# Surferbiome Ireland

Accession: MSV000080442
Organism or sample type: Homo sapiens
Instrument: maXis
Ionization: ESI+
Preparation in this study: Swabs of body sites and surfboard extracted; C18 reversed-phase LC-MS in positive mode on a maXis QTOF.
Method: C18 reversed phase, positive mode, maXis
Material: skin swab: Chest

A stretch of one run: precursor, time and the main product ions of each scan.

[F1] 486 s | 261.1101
125.0665; 13 | 125.0931; 13 |
143.1096; 6 | 180.0755; 17 |
184.1073; 15 | 192.1884; 16 |
198.2317; 2 | 209.1705; 5 |
209.7805; 2 | 220.1730; 4 |
224.1045; 12 | 227.1621; 13 |
228.1669; 11 | 243.1170; 5 |
253.0605; 18 | 258.8452; 5 |
259.1395; 16 | 261.1104; 100

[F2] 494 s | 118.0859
97.4766; 5 | 118.0863; 100

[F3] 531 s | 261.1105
111.0843; 9 | 143.1073; 9 |
160.0536; 12 | 165.1279; 11 |
183.0971; 7 | 190.9009; 4 |
204.1187; 8 | 207.1430; 10 |
209.1534; 8 | 218.1368; 5 |
261.1100; 100

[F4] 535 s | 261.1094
80.9456; 8 | 101.0553; 16 |
107.0835; 12 | 142.8741; 8 |
151.1133; 9 | 172.9870; 7 |
181.9394; 1 | 183.0969; 8 |
184.1071; 8 | 189.0841; 11 |
201.1191; 10 | 202.1183; 6 |
205.1307; 7 | 209.1563; 8 |
227.1619; 5 | 243.1223; 8 |
243.1540; 10 | 245.1667; 10 |
261.1098; 100

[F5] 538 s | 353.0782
121.0990; 24 | 125.0574; 20 |
135.0829; 25 | 151.0928; 25 |
175.0953; 17 | 175.1190; 24 |
195.1176; 15 | 201.1726; 23 |
206.1454; 5 | 206.9768; 15 |
216.9250; 25 | 223.1293; 17 |
233.1843; 5 | 255.1452; 20 |
274.1832; 14 | 277.1768; 22 |
311.1047; 12 | 317.2035; 21 |
333.2516; 16 | 334.1673; 10 |
334.3047; 22 | 335.0066; 5 |
335.1776; 12 | 338.1392; 7 |
351.1255; 18 | 351.1749; 14 |
351.2136; 90 | 353.0787; 100

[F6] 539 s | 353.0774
89.0623; 17 | 93.0704; 19 |
111.0945; 12 | 123.0801; 12 |
125.1152; 7 | 152.1028; 20 |
160.0382; 20 | 179.1375; 17 |
182.7795; 16 | 213.1681; 19 |
216.9167; 19 | 223.1915; 14 |
225.1350; 10 | 239.0764; 14 |
239.9562; 20 | 253.1297; 14 |
276.0922; 21 | 283.1556; 16 |
291.1148; 9 | 291.9770; 20 |
298.3186; 14 | 307.8210; 6 |
310.1937; 9 | 316.1562; 15 |
333.1997; 16 | 334.3191; 16 |
335.2903; 16 | 336.3029; 12 |
351.1355; 16 | 351.1430; 16 |
351.2131; 100 | 351.3218; 21 |
351.3516; 8 | 353.0751; 29

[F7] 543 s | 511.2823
94.9961; 8 | 109.1013; 6 |
124.0813; 5 | 133.0833; 14 |
142.9389; 100 | 147.1131; 6 |
151.1499; 5 | 157.1046; 6 |
160.9554; 6 | 163.0778; 5 |
167.1030; 5 | 177.1636; 6 |
189.1651; 8 | 190.1708; 6 |
191.1805; 6 | 203.0321; 6 |
203.1798; 7 | 207.1370; 6 |
231.2110; 5 | 256.2610; 6 |
263.2030; 8 | 269.0367; 7 |
272.2644; 7 | 288.0706; 6 |
299.2568; 6 | 311.2696; 6 |
315.2911; 5 | 331.2696; 5 |
349.0084; 6 | 354.2754; 6 |
365.1310; 9 | 393.3561; 8 |
401.2248; 5 | 494.4608; 5 |
509.2000; 5 | 511.2840; 10

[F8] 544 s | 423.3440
113.1320; 7 | 133.0850; 9 |
134.9836; 12 | 150.1398; 6 |
152.9884; 8 | 162.9791; 10 |
171.1382; 6 | 173.1490; 7 |
179.1083; 8 | 180.9907; 32 |
181.9913; 6 | 195.1225; 8 |
199.0040; 6 | 237.0466; 18 |
239.1563; 6 | 255.0626; 7 |
293.1142; 8 | 294.1140; 7 |
300.3168; 6 | 305.1762; 7 |
307.1867; 6 | 312.1469; 7 |
341.2679; 7 | 355.2862; 10 |
362.1760; 7 | 367.1894; 12 |
368.1320; 7 | 377.3231; 6 |
379.3023; 6 | 387.2845; 9 |
395.0056; 6 | 405.4004; 6 |
409.4046; 6 | 417.1959; 6 |
421.3149; 7 | 423.3436; 100

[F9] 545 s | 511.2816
85.1003; 9 | 117.0838; 7 |
123.0383; 10 | 133.0849; 7 |
134.0222; 9 | 141.0905; 8 |
142.9382; 100 | 151.1108; 9 |
160.9473; 8 | 162.9483; 7 |
167.0233; 8 | 177.1650; 8 |
178.1147; 7 | 193.1180; 8 |
195.1037; 7 | 205.1961; 9 |
207.1913; 9 | 211.1298; 7 |
227.2187; 9 | 240.9673; 6 |
254.2462; 9 | 259.0912; 7 |
259.1360; 6 | 266.0777; 7 |
282.2769; 9 | 310.3233; 6 |
311.1923; 10 | 315.2910; 7 |
337.1006; 12 | 365.1335; 16 |
377.0182; 7 | 473.3113; 7 |
476.4648; 7 | 478.3933; 6 |
508.3751; 7 | 511.2839; 49

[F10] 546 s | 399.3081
82.9466; 6 | 85.0985; 8 |
127.1536; 6 | 133.0828; 5 |
145.1212; 10 | 180.1768; 7 |
184.8873; 8 | 185.1523; 5 |
198.1029; 8 | 198.8562; 4 |
204.0560; 4 | 211.0462; 7 |
215.0240; 5 | 229.1587; 7 |
239.9165; 9 | 243.0363; 5 |
254.1398; 6 | 273.2527; 6 |
283.2630; 10 | 288.1247; 5 |
297.1493; 5 | 311.2628; 8 |
332.0771; 5 | 337.1131; 4 |
338.2455; 7 | 340.1492; 6 |
347.3246; 6 | 367.2176; 5 |
381.3654; 5 | 383.1882; 6 |
397.1898; 5 | 397.2413; 5 |
397.2849; 5 | 397.3364; 11 |
397.3728; 6 | 399.3075; 100

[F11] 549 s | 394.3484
80.9456; 9 | 89.0624; 9 |
105.0669; 13 | 146.0998; 8 |
147.1131; 28 | 149.0264; 10 |
151.1109; 17 | 161.1315; 21 |
166.0537; 12 | 171.1071; 8 |
177.1081; 10 | 189.0486; 8 |
195.1165; 10 | 196.1247; 12 |
218.9858; 12 | 228.2027; 9 |
233.0265; 8 | 235.8540; 11 |
241.1681; 11 | 251.1571; 10 |
258.1291; 12 | 281.1957; 9 |
283.0621; 12 | 286.1272; 12 |
291.9908; 10 | 317.2071; 11 |
329.1673; 9 | 329.9107; 13 |
335.1304; 9 | 337.1052; 33 |
362.3332; 8 | 374.7484; 12 |
377.3274; 34 | 379.1906; 12 |
392.2806; 8 | 394.3444; 100

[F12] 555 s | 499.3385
163.0737; 6 | 172.1617; 6 |
179.9020; 5 | 185.0603; 4 |
209.1129; 4 | 219.2123; 4 |
224.1162; 6 | 226.9492; 4 |
227.2085; 6 | 232.9021; 5 |
243.1322; 4 | 247.1502; 4 |
270.2411; 6 | 271.2378; 5 |
273.2591; 4 | 279.1328; 5 |
298.1780; 4 | 316.2907; 6 |
317.3239; 4 | 329.0771; 6 |
337.1165; 6 | 355.2676; 4 |
365.1369; 7 | 369.1550; 5 |
373.3259; 4 | 380.2674; 5 |
417.0580; 5 | 461.4251; 5 |
461.4592; 4 | 463.4556; 6 |
475.3549; 4 | 485.3315; 4 |
496.3766; 5 | 497.3337; 4 |
497.4193; 11 | 499.3398; 100

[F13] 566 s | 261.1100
90.9750; 12 | 107.0488; 7 |
107.0941; 8 | 126.0199; 10 |
152.1809; 5 | 158.9616; 11 |
161.0915; 11 | 167.9086; 1 |
176.0730; 7 | 183.0973; 9 |
184.0912; 11 | 188.1045; 7 |
199.0837; 6 | 205.0856; 13 |
207.1003; 10 | 209.1517; 9 |
209.2571; 3 | 227.1654; 6 |
245.1361; 13 | 250.8962; 7 |
261.1099; 100

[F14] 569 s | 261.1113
80.9477; 10 | 127.0734; 10 |
147.1185; 12 | 167.0728; 6 |
185.9409; 1 | 193.1464; 15 |
204.0596; 13 | 207.0949; 11 |
207.1418; 21 | 212.2587; 9 |
215.1576; 7 | 227.1704; 19 |
228.1406; 11 | 234.1607; 11 |
261.1142; 100

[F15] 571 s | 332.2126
105.0536; 13 | 149.0882; 100 |
150.0914; 11 | 315.1811; 6

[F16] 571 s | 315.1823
80.9611; 9 | 105.0541; 22 |
149.0872; 100 | 149.9202; 4 |
150.0932; 37 | 150.9491; 5 |
159.0543; 6 | 159.1446; 8 |
163.0176; 8 | 193.1743; 4 |
195.1327; 6 | 213.1451; 11 |
233.1135; 7 | 251.2176; 13 |
256.1625; 12 | 259.1440; 13 |
267.7982; 12 | 271.2218; 12 |
272.2114; 12 | 280.8028; 9 |
281.1994; 11 | 281.2661; 9 |
297.2745; 8 | 297.3259; 11 |
313.2315; 10

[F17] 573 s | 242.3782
102.8772; 55 | 111.0808; 72 |
130.1003; 64 | 149.1275; 67 |
167.1417; 45 | 169.1552; 61 |
174.0778; 55 | 175.0076; 90 |
179.1747; 64 | 180.0540; 97 |
207.2311; 41 | 225.1622; 71 |
227.2554; 55 | 239.1164; 100 |
240.8659; 46

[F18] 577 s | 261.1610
90.9945; 8 | 96.1089; 4 |
126.0555; 9 | 136.0283; 3 |
184.1349; 12 | 190.1504; 9 |
191.1908; 9 | 192.1487; 7 |
204.0986; 11 | 204.1526; 7 |
205.1281; 4 | 218.1821; 7 |
225.1523; 9 | 227.2103; 8 |
244.2071; 5 | 246.1931; 9 |
261.1617; 100

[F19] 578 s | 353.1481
90.9927; 10 | 100.1400; 11 |
105.0204; 13 | 133.1112; 9 |
148.9902; 11 | 149.1917; 20 |
151.0087; 12 | 151.1260; 12 |
173.1048; 7 | 179.8495; 11 |
190.0548; 8 | 216.9644; 11 |
220.0186; 12 | 226.9993; 25 |
227.0599; 14 | 243.2081; 13 |
259.1392; 21 | 261.7057; 13 |
272.2164; 18 | 287.2911; 10 |
291.2776; 14 | 292.2114; 13 |
310.2445; 10 | 333.2701; 17 |
334.3594; 18 | 335.3420; 8 |
335.3675; 11 | 336.3221; 15 |
337.1721; 11 | 341.8535; 15 |
351.2827; 100 | 351.3354; 19 |
353.1471; 76

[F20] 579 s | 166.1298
84.0601; 11 | 92.0404; 4 |
96.9369; 8 | 107.0786; 12 |
114.0886; 6 | 115.9820; 4 |
120.1074; 5 | 124.1110; 94 |
125.0970; 21 | 125.1189; 5 |
127.9057; 10 | 148.1167; 15 |
149.1185; 7 | 166.1298; 100

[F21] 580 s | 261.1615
76.9918; 1 | 82.0850; 1 |
105.0874; 6 | 122.8859; 7 |
137.0852; 8 | 148.0668; 7 |
154.1614; 2 | 183.1352; 2 |
193.1252; 5 | 218.1760; 6 |
219.1785; 8 | 221.8709; 5 |
222.1760; 9 | 225.1461; 6 |
227.2028; 5 | 229.9110; 6 |
239.1999; 1 | 243.2137; 12 |
248.8640; 6 | 259.1705; 6 |
261.1611; 100

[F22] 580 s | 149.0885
105.0536; 51 | 107.0817; 19 |
110.1105; 21 | 149.0912; 100

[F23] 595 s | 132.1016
86.0968; 100 | 132.1027; 82

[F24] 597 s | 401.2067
87.0905; 30 | 163.0473; 57 |
173.1282; 35 | 176.0779; 44 |
199.1029; 17 | 207.8987; 23 |
212.8752; 48 | 230.2553; 50 |
237.1104; 39 | 243.0238; 47 |
251.1224; 31 | 294.2062; 29 |
296.2966; 39 | 299.1846; 29 |
316.2378; 5 | 319.1750; 28 |
332.2291; 44 | 332.8199; 26 |
332.9940; 22 | 344.1790; 38 |
360.1879; 44 | 399.1888; 28 |
399.2404; 32 | 399.3043; 100 |
399.3716; 37 | 399.4113; 21

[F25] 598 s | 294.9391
90.9769; 25 | 150.9329; 26 |
158.9671; 38 | 200.0750; 38 |
203.1005; 41 | 213.1177; 20 |
214.9165; 29 | 221.2690; 22 |
223.1031; 27 | 226.8839; 28 |
226.9554; 100 | 237.0986; 27 |
252.8901; 17 | 254.1181; 32 |
257.2458; 35 | 271.0462; 32 |
273.8515; 34 | 280.1107; 23 |
285.8420; 11 | 293.1566; 27

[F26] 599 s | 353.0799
95.0836; 8 | 124.0861; 8 |
125.0867; 7 | 151.0966; 8 |
162.1100; 8 | 168.8657; 8 |
168.9200; 6 | 176.1311; 9 |
186.9317; 8 | 203.0525; 7 |
208.9155; 7 | 227.1595; 7 |
229.1141; 9 | 230.1391; 21 |
230.1715; 9 | 231.1249; 9 |
255.8577; 6 | 267.0165; 7 |
276.9757; 6 | 285.8826; 6 |
300.9174; 8 | 304.0081; 8 |
306.9787; 9 | 308.8064; 7 |
311.2389; 7 | 318.3561; 8 |
331.2091; 6 | 332.8680; 7 |
333.1909; 6 | 334.3058; 7 |
337.1795; 7 | 347.1588; 6 |
351.1479; 6 | 351.1746; 11 |
351.2184; 16 | 353.0801; 100

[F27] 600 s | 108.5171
84.9518; 16 | 86.0045; 68 |
87.0029; 100 | 87.0200; 24 |
89.8746; 7 | 89.9500; 15 |
90.9473; 15 | 95.0105; 18 |
96.0097; 21 | 96.0277; 7 |
96.1037; 7 | 98.0131; 55 |
98.8690; 6 | 98.9046; 8 |
98.9303; 8 | 98.9679; 10 |
106.0104; 21

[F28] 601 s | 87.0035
86.0049; 54 | 87.0044; 100
